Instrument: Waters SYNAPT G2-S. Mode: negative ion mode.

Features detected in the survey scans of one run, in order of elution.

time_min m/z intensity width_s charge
1.33 250.040 4.9e2 11 -
1.33 162.042 4.5e2 9 -
1.33 232.998 3.4e2 11 -
1.35 171.027 8.5e2 19 -
1.35 319.067 5.1e2 5 -
1.35 402.035 4.7e2 7 -
1.35 582.169 3.7e2 20 -
1.35 237.872 3.6e2 16 -
1.37 188.046 1.4e3 18 -
1.37 315.101 8.9e2 19 -
1.37 250.046 5.3e2 13 -
1.37 555.113 5.3e2 11 -
1.37 481.107 4.3e2 19 -
1.37 429.092 3.9e2 4 -
1.39 419.138 1.6e3 16 -
1.39 276.017 9.2e2 17 -
1.39 562.267 8.1e2 11 -
1.39 461.087 5.0e2 12 -
1.39 279.995 3.9e2 15 -
1.40 229.069 3.5e3 5 -
1.40 288.054 1.7e3 12 -
1.40 215.054 1.4e3 19 -
1.40 318.086 9.0e2 9 -
1.40 545.167 8.3e2 6 -
1.40 392.091 6.7e2 10 -
1.40 630.256 6.5e2 10 -
1.40 699.253 5.5e2 6 -
1.40 656.114 5.3e2 10 1
1.40 324.104 5.3e2 11 -
1.40 266.062 4.9e2 16 -
1.40 509.116 4.3e2 7 -
1.40 644.152 4.2e2 10 -
1.40 447.022 4.1e2 6 -
1.40 511.115 3.8e2 5 -
1.40 460.078 3.7e2 6 -
1.40 767.241 3.6e2 9 -
1.42 546.176 1.3e3 6 1
1.42 409.192 1.2e3 10 -
1.42 418.168 1.2e3 5 -
1.42 477.180 1.1e3 8 -
